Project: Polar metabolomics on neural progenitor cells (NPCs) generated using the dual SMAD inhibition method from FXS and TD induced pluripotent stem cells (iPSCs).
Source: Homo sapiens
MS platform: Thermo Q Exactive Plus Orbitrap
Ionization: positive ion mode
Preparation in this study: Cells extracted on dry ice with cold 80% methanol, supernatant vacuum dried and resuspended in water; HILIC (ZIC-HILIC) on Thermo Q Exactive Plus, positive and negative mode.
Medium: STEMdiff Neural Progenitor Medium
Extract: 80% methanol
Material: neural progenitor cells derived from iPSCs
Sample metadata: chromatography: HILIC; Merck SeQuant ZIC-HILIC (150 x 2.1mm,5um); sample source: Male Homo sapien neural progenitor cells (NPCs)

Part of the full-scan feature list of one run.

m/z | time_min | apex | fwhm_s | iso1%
86.097 | 4.36 | 4.2e6 | 6 | -
220.127 | 4.36 | 7.5e5 | 23 | -
88.076 | 4.38 | 1.9e6 | 7 | -
463.208 | 4.38 | 9.9e5 | 13 | 24
136.062 | 4.43 | 4.5e6 | 16 | 5
184.097 | 4.43 | 1.8e6 | 18 | 10
90.055 | 4.43 | 1.1e6 | 6 | -
92.037 | 4.43 | 7.7e5 | 33 | 8
220.118 | 4.45 | 1.9e8 | 20 | 10
202.107 | 4.45 | 4.9e6 | 20 | 10
73.077 | 4.45 | 2.8e6 | 7 | -
246.114 | 4.45 | 1.5e6 | 18 | 12
221.115 | 4.45 | 7.9e5 | 18 | -
86.097 | 4.47 | 4.4e6 | 31 | -
114.066 | 4.47 | 1.7e6 | 7 | -
112.087 | 4.47 | 1.2e6 | 58 | -
324.091 | 4.47 | 8.8e5 | 21 | -
258.074 | 4.50 | 9.5e5 | 21 | 11
242.100 | 4.52 | 1.7e7 | 20 | 10
245.095 | 4.52 | 1.3e6 | 21 | 10
73.077 | 4.55 | 2.0e6 | 18 | -
90.055 | 4.55 | 1.1e6 | 7 | -
114.066 | 4.62 | 6.9e6 | 14 | 4
88.076 | 4.62 | 2.3e6 | 11 | -
122.071 | 4.62 | 7.6e5 | 188 | -
83.061 | 4.62 | 7.4e5 | 48 | -
218.139 | 4.64 | 1.7e6 | 17 | 12
90.055 | 4.64 | 1.1e6 | 10 | -
132.066 | 4.64 | 9.3e5 | 16 | -
86.061 | 4.78 | 1.2e6 | 24 | 6
234.077 | 4.78 | 1.0e6 | 54 | -
92.037 | 4.78 | 8.0e5 | 310 | 7
166.086 | 4.81 | 5.3e7 | 13 | 10
120.081 | 4.81 | 3.0e7 | 13 | 9
210.050 | 4.81 | 9.9e5 | 16 | 12
118.065 | 4.81 | 7.6e5 | 16 | 9
130.159 | 4.83 | 2.3e6 | 50 | -
103.055 | 4.83 | 2.1e6 | 13 | 10
87.045 | 4.83 | 1.4e6 | 136 | -
111.092 | 4.83 | 1.2e6 | 71 | -
73.077 | 4.85 | 1.4e6 | 6 | -
88.076 | 4.88 | 3.3e6 | 16 | -
88.076 | 4.95 | 8.1e6 | 4 | -
123.055 | 4.95 | 3.5e6 | 58 | -
137.046 | 5.00 | 7.1e5 | 16 | -
88.076 | 5.02 | 9.3e6 | 9 | 5
86.097 | 5.07 | 4.2e6 | 13 | -
112.051 | 5.07 | 7.4e5 | 17 | -
73.077 | 5.14 | 2.0e6 | 20 | -
114.055 | 5.14 | 7.7e5 | 19 | 5
86.097 | 5.16 | 7.2e6 | 6 | -
228.098 | 5.26 | 8.8e5 | 16 | 9
132.102 | 5.28 | 3.9e7 | 13 | 7
86.097 | 5.28 | 1.3e7 | 14 | 6
171.113 | 5.28 | 1.9e6 | 196 | -
72.081 | 5.28 | 1.6e6 | 50 | -
104.071 | 5.28 | 1.3e6 | 70 | -
283.070 | 5.35 | 7.0e5 | 8 | -
156.077 | 5.38 | 1.5e6 | 6 | 19
241.079 | 5.38 | 8.2e5 | 10 | -
83.061 | 5.40 | 9.0e5 | 6 | -
219.097 | 5.42 | 5.9e6 | 16 | 9
144.982 | 5.42 | 1.7e6 | 7 | -
162.076 | 5.42 | 1.3e6 | 13 | 11
152.082 | 5.42 | 1.1e6 | 16 | -
74.061 | 5.42 | 7.2e5 | 7 | -
198.087 | 5.45 | 1.1e8 | 14 | 9
110.072 | 5.45 | 5.7e6 | 11 | 5
156.077 | 5.45 | 1.7e6 | 10 | 16
199.084 | 5.45 | 1.3e6 | 16 | -
515.161 | 5.45 | 1.1e6 | 31 | -
180.077 | 5.47 | 9.0e5 | 17 | -
204.123 | 5.49 | 6.0e7 | 13 | 10
436.186 | 5.52 | 3.6e6 | 13 | 22
239.143 | 5.52 | 1.4e6 | 17 | -
240.104 | 5.54 | 6.2e6 | 18 | -
239.106 | 5.56 | 1.1e9 | 18 | 8
717.300 | 5.56 | 1.3e6 | 15 | 29
99.091 | 5.56 | 1.1e6 | 14 | -
477.204 | 5.59 | 2.3e8 | 15 | 19
118.086 | 5.59 | 8.1e6 | 6 | 9
370.200 | 5.59 | 5.8e6 | 17 | 18
953.401 | 5.59 | 1.7e6 | 14 | 43
240.911 | 5.59 | 9.5e5 | 8 | -
312.195 | 5.59 | 8.0e5 | 21 | -
132.102 | 5.61 | 1.8e7 | 11 | -
86.097 | 5.61 | 9.5e6 | 14 | -
239.118 | 5.61 | 7.7e6 | 18 | -
88.076 | 5.61 | 1.8e6 | 10 | -
237.321 | 5.61 | 8.5e5 | 6 | -
242.113 | 5.61 | 8.4e5 | 17 | -
152.037 | 5.61 | 7.0e5 | 18 | -
715.303 | 5.63 | 8.9e6 | 15 | 28
239.096 | 5.63 | 6.2e6 | 18 | -
239.090 | 5.63 | 2.9e6 | 17 | -
477.176 | 5.63 | 1.6e6 | 15 | -
238.986 | 5.63 | 1.1e6 | 20 | -
239.075 | 5.63 | 1.0e6 | 18 | -
239.065 | 5.63 | 1.0e6 | 18 | -
118.086 | 5.66 | 1.1e7 | 10 | 7
284.164 | 5.66 | 9.5e6 | 28 | 10
237.317 | 5.68 | 9.0e5 | 20 | -
240.915 | 5.68 | 8.5e5 | 21 | -
450.193 | 5.70 | 1.3e6 | 28 | -
975.383 | 5.73 | 1.5e6 | 24 | 42
133.032 | 5.75 | 3.8e6 | 13 | 6
388.157 | 5.75 | 2.2e6 | 13 | 15
104.053 | 5.75 | 1.0e6 | 13 | -
248.149 | 5.75 | 8.8e5 | 13 | -
150.058 | 5.78 | 1.3e7 | 14 | 5
737.285 | 5.78 | 5.3e6 | 16 | 29
499.187 | 5.80 | 8.1e6 | 20 | 18
327.206 | 5.80 | 2.3e6 | 20 | 15
443.196 | 5.80 | 1.1e6 | 13 | -
188.071 | 5.82 | 2.0e6 | 17 | 14
130.050 | 5.82 | 1.5e6 | 20 | 7
189.087 | 5.85 | 2.6e6 | 14 | 8
205.097 | 5.85 | 2.2e6 | 17 | 13
261.088 | 5.87 | 1.3e7 | 17 | 8
277.062 | 5.87 | 4.4e6 | 23 | 8
130.159 | 5.87 | 2.3e6 | 180 | -
107.061 | 5.87 | 8.8e5 | 7 | -
302.114 | 5.87 | 6.8e5 | 17 | 12
283.070 | 5.89 | 9.5e5 | 21 | 9
88.076 | 5.92 | 2.3e6 | 9 | -
148.060 | 5.92 | 8.5e5 | 13 | -
72.081 | 5.94 | 1.3e6 | 13 | -
139.050 | 5.96 | 9.1e5 | 16 | 7
74.097 | 5.99 | 4.0e6 | 60 | -
112.051 | 6.01 | 9.9e5 | 14 | 4
73.077 | 6.04 | 1.6e6 | 20 | -
107.061 | 6.20 | 1.2e6 | 9 | 6
111.092 | 6.20 | 9.6e5 | 43 | 5
282.120 | 6.25 | 9.9e5 | 16 | 14
144.982 | 6.25 | 9.8e5 | 10 | -
194.048 | 6.27 | 2.7e6 | 23 | 6
123.041 | 6.27 | 8.4e5 | 67 | -
189.123 | 6.37 | 1.2e7 | 16 | 9
127.050 | 6.37 | 4.1e6 | 16 | 6
81.045 | 6.37 | 8.0e5 | 19 | -
72.081 | 6.39 | 1.1e7 | 6 | 5
166.072 | 6.39 | 9.1e5 | 17 | 8
118.086 | 6.42 | 2.9e7 | 13 | 6
72.081 | 6.44 | 1.1e7 | 13 | 5
88.076 | 6.44 | 2.4e6 | 47 | -
116.071 | 6.56 | 2.2e8 | 6 | -
72.081 | 6.56 | 3.8e6 | 9 | -
354.169 | 6.58 | 9.3e5 | 18 | 19
116.064 | 6.61 | 8.7e5 | 11 | -
116.082 | 6.61 | 7.4e5 | 10 | -
71.069 | 6.63 | 1.4e6 | 14 | -
116.071 | 6.65 | 5.2e8 | 13 | 0
117.074 | 6.65 | 3.0e7 | 14 | 2
160.034 | 6.65 | 1.3e6 | 13 | -
70.066 | 6.68 | 5.5e6 | 13 | -
116.084 | 6.70 | 1.3e6 | 7 | -
116.063 | 6.70 | 8.3e5 | 16 | -
250.051 | 6.70 | 6.8e5 | 26 | -
74.097 | 6.73 | 3.2e6 | 6 | -
234.077 | 6.73 | 1.4e6 | 81 | -
157.097 | 6.73 | 1.4e6 | 16 | -
113.108 | 6.73 | 1.3e6 | 38 | -
116.084 | 6.73 | 7.8e5 | 13 | -
117.068 | 6.75 | 1.5e6 | 7 | -
123.044 | 6.77 | 1.1e6 | 14 | 8
182.081 | 6.80 | 1.7e7 | 14 | 10
165.055 | 6.80 | 3.7e6 | 14 | 10
136.076 | 6.80 | 3.4e6 | 14 | -
226.045 | 6.80 | 1.0e6 | 16 | 8
119.049 | 6.80 | 7.2e5 | 13 | -
147.044 | 6.80 | 6.9e5 | 11 | 10
112.087 | 6.84 | 7.6e5 | 56 | -
116.067 | 6.84 | 6.9e5 | 4 | -
88.076 | 6.87 | 2.4e6 | 6 | -
104.071 | 6.94 | 1.2e6 | 54 | -
123.041 | 6.94 | 9.8e5 | 9 | -
88.076 | 6.96 | 2.4e6 | 7 | -
118.123 | 6.96 | 2.1e6 | 16 | 8
73.077 | 6.99 | 1.1e6 | 41 | -
122.081 | 7.01 | 3.6e6 | 16 | 5
123.041 | 7.03 | 1.0e6 | 21 | 12
128.954 | 7.03 | 7.1e5 | 26 | -
162.112 | 7.06 | 4.8e7 | 13 | 8
72.081 | 7.06 | 2.2e6 | 40 | -
147.121 | 7.06 | 1.7e6 | 16 | 5
146.118 | 7.08 | 2.2e7 | 16 | 0
87.045 | 7.13 | 2.7e6 | 33 | 5
203.053 | 7.15 | 1.1e6 | 9 | -
173.092 | 7.18 | 1.6e6 | 13 | 8
198.089 | 7.20 | 1.7e6 | 11 | 7
88.076 | 7.22 | 2.5e6 | 51 | -
86.097 | 7.27 | 2.2e6 | 6 | 7
166.053 | 7.30 | 9.9e5 | 11 | 6
147.022 | 7.32 | 2.8e6 | 16 | 4
123.055 | 7.37 | 3.5e6 | 111 | -
205.068 | 7.37 | 3.5e6 | 7 | 7
344.091 | 7.37 | 7.5e5 | 9 | 17
269.040 | 7.37 | 7.1e5 | 10 | -
255.101 | 7.37 | 7.0e5 | 9 | 6
247.058 | 7.39 | 2.8e6 | 11 | 7
